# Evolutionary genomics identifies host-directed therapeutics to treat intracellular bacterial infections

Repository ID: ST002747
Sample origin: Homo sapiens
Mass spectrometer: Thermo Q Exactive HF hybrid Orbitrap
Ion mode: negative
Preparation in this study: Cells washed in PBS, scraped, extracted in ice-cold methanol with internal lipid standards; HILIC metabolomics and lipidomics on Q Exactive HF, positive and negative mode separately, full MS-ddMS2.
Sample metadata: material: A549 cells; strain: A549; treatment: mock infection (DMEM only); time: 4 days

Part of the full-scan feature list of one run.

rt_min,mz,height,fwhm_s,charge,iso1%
8.00,854.656,1.8e5,6,-,-
8.01,778.398,2.8e5,4,-,-
8.01,1062.784,2.6e5,11,-,-
8.01,728.540,2.3e5,5,-,-
8.01,801.683,2.0e5,5,-,-
8.01,895.625,2.0e5,5,-,-
8.01,1112.798,1.9e5,7,-,-
8.02,1474.255,3.6e5,5,1,98
8.02,1448.239,3.3e5,5,1,90
8.02,716.625,2.2e5,3,-,-
8.02,930.887,1.9e5,4,-,-
8.02,950.696,1.8e5,6,-,-
8.03,802.626,9.7e5,7,1,26
8.03,812.690,3.8e5,5,-,-
8.03,737.650,2.5e5,4,-,-
8.03,912.769,2.2e5,4,-,-
8.03,250.145,1.9e5,18,-,-
8.04,876.650,1.7e6,6,1,62
8.04,862.712,1.5e6,6,1,31
8.04,620.599,1.3e6,5,1,49
8.04,777.395,6.0e5,5,-,-
8.04,691.574,3.3e5,7,-,-
8.04,885.436,3.3e5,5,-,-
8.04,941.803,2.7e5,5,-,-
8.04,796.625,2.4e5,6,-,-
8.04,774.626,2.4e5,6,-,-
8.04,1519.327,2.1e5,2,-,-
8.04,716.584,2.1e5,4,-,-
8.04,1354.257,1.9e5,4,-,-
8.04,715.611,6.6e5,5,-,-
8.04,924.675,4.9e5,4,-,-
8.04,698.618,4.7e5,5,-,-
8.04,738.627,2.7e5,8,-,-
8.04,726.543,2.1e5,6,-,-
8.04,735.597,2.0e5,6,-,-
8.04,955.674,1.9e5,4,-,-
8.04,391.304,1.8e5,4,-,-
8.04,391.274,1.8e5,6,-,-
8.05,301.788,7.9e5,3,-,-
8.05,899.731,3.5e5,4,-,-
8.05,878.698,2.5e5,5,-,-
8.05,958.732,2.1e5,5,-,-
8.05,874.404,2.0e5,5,-,-
8.05,423.276,1.8e5,24,-,-
8.05,845.611,1.7e5,5,-,-
8.06,834.641,3.3e5,5,1,51
8.06,1020.696,3.3e5,3,1,52
8.06,895.375,2.9e5,7,-,-
8.06,722.427,2.3e5,4,-,-
8.06,696.616,1.5e6,5,-,-
8.06,697.616,1.2e6,5,-,-
8.06,673.626,1.1e6,5,1,57
8.06,894.717,7.1e5,4,1,53
8.06,985.750,3.5e5,7,1,61
8.06,925.680,2.8e5,5,-,-
8.06,1034.711,2.6e5,6,-,-
8.07,734.596,5.3e5,6,-,-
8.07,970.669,2.8e5,7,-,-
8.07,544.441,2.5e5,4,-,-
8.07,918.623,1.9e5,7,-,-
8.08,712.645,2.8e5,4,-,-
8.08,689.587,2.7e5,5,-,-
8.09,664.628,1.4e6,6,1,54
8.09,704.633,7.5e5,6,1,41
8.09,932.638,4.6e5,6,1,70
8.09,672.630,2.4e5,7,-,-
8.09,807.426,2.2e5,4,-,-
8.09,714.651,2.0e5,5,-,-
8.09,810.595,2.0e5,5,-,-
8.09,764.604,3.2e5,4,-,-
8.09,745.632,2.5e5,5,-,-
8.09,640.582,2.2e5,4,-,-
8.11,718.637,1.4e6,6,1,50
8.11,708.608,8.4e5,5,-,-
8.11,301.796,3.2e5,10,-,-
8.12,756.664,4.8e5,4,1,44
8.12,924.717,2.1e5,7,-,-
8.12,955.717,7.3e5,6,1,45
8.12,898.692,5.9e5,7,-,-
8.12,890.696,4.1e5,5,1,81
8.12,813.682,2.5e5,5,-,-
8.13,1011.765,1.1e6,7,1,70
8.13,969.729,5.8e5,5,1,58
8.13,872.677,5.4e5,5,-,-
8.13,942.719,5.1e5,5,-,-
8.13,913.712,5.0e5,6,-,-
8.13,808.603,2.3e5,4,-,-
8.13,938.726,2.3e5,6,1,66
8.14,882.623,5.5e5,6,1,53
8.14,981.739,2.3e5,4,-,-
8.14,980.737,2.1e5,7,-,-
8.16,740.625,4.5e5,6,1,29
8.17,690.625,4.9e5,2,-,-
8.17,708.585,2.3e5,2,-,-
8.17,868.606,2.2e5,6,-,-
8.17,863.697,3.5e5,5,-,-
8.18,739.622,9.2e5,7,-,-
8.18,968.700,2.8e5,6,-,-
8.18,301.794,2.8e5,1,-,-
8.18,811.400,1.8e5,5,-,-
8.19,1037.781,9.9e5,11,1,71
8.19,876.669,8.9e5,5,1,57
8.19,840.693,8.1e5,6,1,64
8.19,982.717,4.9e5,5,1,60
8.19,559.348,2.4e5,14,-,-
8.19,892.686,2.0e5,13,-,-
8.20,862.693,7.0e5,6,-,-
8.20,848.677,6.0e5,7,1,50
8.20,903.688,1.2e6,5,1,60
8.20,808.625,4.8e5,5,1,56
8.20,960.745,4.0e5,5,1,57
8.20,890.716,3.5e5,7,-,-
8.20,917.738,2.9e5,5,-,-
8.21,914.725,8.7e5,7,1,55
8.21,970.711,2.9e5,7,-,-
8.22,956.693,2.4e5,8,-,-
8.23,1222.842,2.5e5,6,1,76
8.23,508.350,6.1e5,35,1,41
8.23,466.303,1.9e5,36,-,-
8.24,940.743,2.1e5,5,1,56
8.24,926.726,1.8e5,8,-,-
8.25,1317.887,1.5e6,6,1,75
8.25,874.692,1.4e6,7,1,77
8.25,684.606,4.3e5,3,-,-
8.25,709.651,4.2e5,5,-,-
8.25,736.577,3.7e5,6,1,60
8.25,683.640,2.4e5,5,-,-
8.25,1340.872,2.4e5,7,1,53
8.25,971.719,1.9e5,12,-,-
8.25,734.660,1.8e5,5,-,-
8.25,685.614,1.3e6,5,1,51
8.25,708.608,7.0e5,5,-,-
8.25,832.614,3.7e5,5,1,52
8.25,858.704,3.2e5,7,-,-
8.26,733.601,7.8e5,5,1,51
8.26,719.585,6.8e5,4,1,44
8.26,756.662,3.6e5,7,-,-
8.26,716.585,3.4e5,5,1,40
8.27,872.723,6.5e5,5,-,-
8.27,1063.797,3.5e5,11,1,67
8.27,1339.868,3.1e5,6,-,-
8.27,759.615,2.2e5,9,-,-
8.27,689.574,1.9e5,5,-,-
8.28,806.598,8.7e5,5,1,59
8.28,840.651,4.4e5,6,1,54
8.28,715.638,2.6e5,5,1,46
8.29,689.622,8.9e5,5,1,46
8.29,646.615,4.6e5,5,-,-
8.29,658.593,3.1e5,5,1,51
8.29,668.621,3.0e5,6,1,58
8.29,755.651,4.6e5,7,-,-
8.29,866.627,4.2e5,6,1,60
8.29,633.344,2.5e5,46,-,-
8.29,761.612,2.4e5,5,-,-
8.29,1368.903,1.9e5,15,-,-
8.30,810.640,1.7e6,7,1,58
8.30,980.734,3.4e5,5,-,-
8.30,752.677,2.1e5,6,1,47
8.30,852.610,1.7e5,8,-,-
8.31,693.624,1.2e6,6,-,-
8.31,1365.884,1.1e6,6,1,85
8.31,739.622,5.9e5,5,1,53
8.31,1393.914,5.3e5,11,1,88
8.31,836.656,3.2e5,8,-,-
8.31,730.641,1.2e6,9,1,39
8.31,726.619,4.9e5,5,-,-
8.32,696.608,7.8e5,5,-,-
8.32,671.447,3.5e5,6,2,105
8.32,981.739,2.4e5,5,-,-
8.33,966.720,3.7e5,7,1,66
8.33,703.637,3.3e5,6,-,-
8.33,1447.885,1.9e5,5,-,-
8.33,223.028,1.9e5,5,-,-
8.33,861.680,1.9e5,5,1,83
8.34,887.693,6.2e5,5,-,-
8.34,736.650,5.1e5,3,-,-
8.34,751.669,3.3e5,6,-,-
8.34,744.664,2.7e5,5,1,71
8.34,660.630,2.1e5,6,-,-
8.34,837.659,1.8e5,9,-,-
8.34,713.645,3.0e5,5,-,-
8.35,720.653,1.6e6,6,1,51
8.35,814.635,8.3e5,12,1,55
8.35,870.706,7.1e5,6,1,61
8.35,805.645,2.7e5,6,-,-
8.36,301.796,3.2e5,4,-,-
8.36,744.554,2.3e5,6,-,-
8.36,766.642,1.7e5,6,1,44
8.37,792.636,5.6e5,5,1,52
8.37,794.599,5.4e5,6,-,-
8.37,1012.722,4.4e5,13,-,-
8.37,860.676,3.3e5,5,-,-
8.37,704.658,2.9e5,4,1,49
8.37,913.705,2.9e5,12,-,-
8.37,760.622,2.5e5,5,-,-
8.37,756.637,2.2e5,5,1,46
8.37,796.669,2.0e5,5,1,70
8.37,776.641,1.9e5,5,-,-
8.37,874.641,1.9e5,4,-,-
8.37,677.622,1.1e6,5,1,29
8.37,718.648,9.2e5,5,1,60
8.37,804.641,6.9e5,6,-,-
8.37,634.615,6.4e5,5,1,52
8.37,690.642,4.4e5,6,1,63
8.37,748.610,4.3e5,6,-,-
8.37,864.650,3.7e5,5,1,61
8.37,774.628,2.6e5,8,-,-
8.37,746.552,2.3e5,5,-,-
8.38,806.652,7.7e5,5,1,50
8.38,1392.903,5.8e5,8,-,-
8.38,795.601,4.6e5,6,1,41
8.38,740.642,3.8e5,5,1,50
8.38,1420.937,3.4e5,9,-,-
8.38,783.655,2.4e5,4,-,-
8.39,765.638,3.7e5,6,-,-
8.39,684.458,3.1e5,7,2,94
8.39,750.639,2.4e5,2,-,-
8.39,958.809,2.3e5,5,1,63
8.40,738.626,3.6e5,4,-,-
8.40,788.647,2.8e5,9,-,-
8.40,752.643,2.1e5,5,-,-
8.41,678.644,9.1e5,5,1,50
8.41,1391.900,7.7e5,8,-,-
8.41,982.754,3.5e5,13,-,-
8.41,676.626,2.7e5,5,-,-
8.42,904.706,1.2e6,6,1,53
8.42,1372.928,5.7e5,7,1,28
8.42,301.787,3.3e5,3,-,-
8.42,661.627,3.2e5,5,-,-
8.42,827.697,1.9e5,6,-,-
8.43,969.730,6.0e5,6,-,-
8.43,983.747,5.5e5,7,1,60
8.43,1038.737,5.2e5,7,1,72
8.43,787.643,4.5e5,8,-,-
8.43,939.720,3.6e5,6,-,-
8.43,1024.721,5.0e5,7,1,60
8.43,960.711,2.6e5,6,-,-
8.43,679.600,2.0e5,6,-,-
8.43,662.610,1.7e5,5,-,-
8.44,758.445,2.6e5,6,1,39
8.45,968.736,2.6e5,12,-,-
8.45,940.723,2.5e5,7,-,-
8.45,986.711,1.8e5,7,-,-
8.46,1419.931,3.9e5,12,-,-
8.46,959.702,3.7e5,7,-,-
8.46,970.732,3.2e5,6,-,-
8.46,954.757,1.7e5,5,1,63
8.46,696.609,4.5e5,6,-,-
8.46,818.467,2.2e5,4,1,53
8.46,945.730,1.9e5,7,-,-
8.47,878.665,4.6e5,6,1,66
8.47,1004.771,4.3e5,5,1,65
8.47,835.457,3.0e5,5,1,56
8.47,598.518,2.8e5,14,-,-
8.48,726.618,4.4e5,5,-,-
8.48,832.483,2.9e5,5,-,-
8.48,1331.903,2.5e5,6,-,-
8.48,998.704,3.2e5,12,1,76
8.49,854.710,8.4e5,5,1,52
8.49,586.328,2.4e5,13,-,-
8.49,1013.725,2.2e5,7,-,-
8.49,755.645,2.1e5,5,-,-
8.49,395.266,2.1e5,12,-,-
8.50,890.688,1.3e6,8,1,56
8.50,900.717,1.3e6,5,-,-
8.50,852.651,1.0e6,5,1,56
8.50,933.689,2.8e5,12,-,-
8.50,1332.906,2.0e5,6,1,58
8.50,369.241,2.0e5,12,-,-
8.51,1417.916,5.4e5,8,1,81
8.51,996.735,4.5e5,5,1,64
8.51,301.796,2.8e5,6,-,-
8.51,966.718,1.7e5,5,1,47
8.51,1015.694,1.7e5,6,-,-
8.52,708.529,2.1e5,11,1,60
8.53,1357.919,1.0e6,7,1,87
8.53,822.615,8.3e5,14,1,67
8.53,1379.900,2.3e5,7,1,87
8.53,561.304,2.2e5,10,-,-
8.54,780.568,7.9e5,15,1,60
8.54,1446.952,2.9e5,9,-,-
8.54,712.576,2.6e5,5,-,-
8.54,695.585,2.0e5,7,-,-
8.54,1014.784,1.9e5,6,-,-
8.55,367.244,5.2e5,16,1,25
8.55,675.391,3.7e5,16,-,-
8.57,394.263,8.5e5,15,-,-
8.57,1445.947,3.8e5,8,-,-
8.57,1013.781,3.3e5,7,-,-
8.57,472.241,2.9e5,9,-,-
8.57,718.602,2.7e5,7,1,53
8.57,699.627,6.9e5,5,1,51
8.57,936.667,4.1e5,5,1,59
8.58,735.617,7.3e5,8,1,55
8.58,721.601,5.0e5,6,1,59
8.58,738.592,4.0e5,5,1,52
8.58,672.609,1.9e5,4,-,-
8.59,682.637,2.5e5,4,1,44
8.59,792.619,2.4e5,5,1,64
8.60,668.614,8.6e5,5,-,-
8.60,716.669,2.3e5,4,-,-
8.60,711.573,2.3e5,6,-,-
8.60,1405.916,1.9e5,5,1,92
8.60,714.619,1.9e5,4,-,-
8.60,834.630,5.7e5,4,1,65
8.60,694.665,5.0e5,3,-,-
8.60,886.610,1.9e5,3,-,-
8.61,1039.796,7.1e5,8,1,71
8.61,758.679,5.7e5,4,1,50
8.61,831.659,3.4e5,6,-,-
8.61,642.597,2.9e5,4,1,41
8.61,676.394,1.9e5,13,-,-
8.62,669.617,1.5e6,4,1,49
8.62,1383.934,8.4e5,7,1,93
8.62,761.631,3.7e5,8,-,-
8.62,913.628,2.9e5,5,1,53
8.62,992.656,2.3e5,4,1,60
8.62,750.662,2.3e5,5,-,-
8.62,913.469,2.1e5,3,-,-
8.63,910.654,9.4e5,5,1,55
8.63,874.692,5.7e5,4,1,54
8.63,922.404,4.5e5,4,-,-
8.63,896.637,3.2e5,5,1,76
8.63,891.645,2.1e5,5,-,-
8.63,744.618,2.0e5,9,-,-
8.63,903.759,1.9e5,4,-,-
8.63,717.652,1.6e6,5,1,41
8.63,901.710,8.9e5,6,1,58
8.63,1319.902,8.0e5,6,-,-
8.63,674.646,7.4e5,5,-,-
8.63,885.725,6.8e5,5,1,39
8.63,747.615,4.4e5,7,-,-
8.63,798.396,3.7e5,5,1,46
8.63,966.724,2.1e5,5,1,69
8.63,1472.971,1.7e5,5,-,-
8.64,741.638,1.1e6,6,-,-
8.64,762.625,9.2e5,4,1,43
8.64,980.739,3.4e5,4,1,55
8.64,814.663,2.2e5,5,1,51
8.64,743.648,2.1e5,7,-,-
8.64,838.714,2.1e5,4,-,-
8.64,962.761,1.8e5,5,-,-
8.65,652.626,1.4e6,5,1,49
8.65,1478.286,3.1e5,4,1,112
8.65,791.658,2.8e5,6,-,-
8.65,766.658,2.1e5,6,-,-
8.66,732.664,1.4e6,6,1,51
8.66,808.614,1.3e6,6,1,67
8.66,878.666,1.2e6,6,1,67
8.66,884.722,1.2e6,5,-,-
8.66,788.645,1.1e6,6,1,56
8.66,1367.900,1.0e6,7,1,94
8.66,823.445,7.5e5,5,-,-
8.66,1320.906,5.7e5,6,1,45
8.66,809.428,4.6e5,4,-,-
8.66,776.639,4.3e5,6,1,56
8.66,725.650,4.2e5,6,1,46
8.66,728.558,3.1e5,5,-,-
8.66,1334.245,2.4e5,4,1,101
8.66,1471.964,1.9e5,5,-,-
8.66,923.406,1.9e5,4,-,-
8.66,914.725,6.7e5,6,-,-
8.66,742.641,4.8e5,5,-,-
8.66,900.704,4.1e5,6,-,-
8.66,805.426,3.8e5,5,1,52
8.66,1065.812,3.7e5,8,-,-
8.66,730.557,2.8e5,6,1,52
8.66,749.644,2.8e5,4,-,-
8.66,780.675,1.9e5,4,-,-
8.66,942.815,1.9e5,6,-,-
8.67,926.725,3.6e5,8,1,55
8.67,1410.956,2.7e5,9,-,-
8.67,680.556,2.4e5,6,-,-
8.68,808.426,1.3e6,4,-,-
8.68,724.648,7.2e5,5,-,-
8.68,824.445,2.1e5,5,-,-
8.68,915.790,1.9e5,7,-,-
8.69,718.674,1.2e6,5,1,61
8.69,940.739,5.7e5,7,1,52
8.69,1475.913,4.1e5,8,-,-
8.69,701.658,4.1e5,5,-,-
8.69,974.824,3.7e5,5,1,67
8.69,672.457,3.5e5,7,2,110
8.69,1011.287,3.0e5,3,-,-
8.69,704.658,9.5e5,6,1,54
8.69,790.655,5.5e5,6,-,-
8.69,988.837,2.5e5,6,1,67
8.70,738.665,9.8e5,3,1,51
8.70,960.807,5.4e5,5,1,67
8.70,914.786,4.0e5,5,-,-
8.70,1409.956,3.8e5,6,-,-
8.70,915.728,3.7e5,6,-,-
8.70,1010.283,2.4e5,4,2,152
8.70,918.716,2.1e5,3,-,-
8.70,632.636,1.7e5,11,-,-
8.71,1476.921,5.1e5,6,1,39
8.71,1066.816,2.6e5,10,-,-
8.71,343.248,2.4e5,7,-,-
8.71,946.792,2.0e5,6,-,-
8.71,1478.898,1.9e5,11,-,-
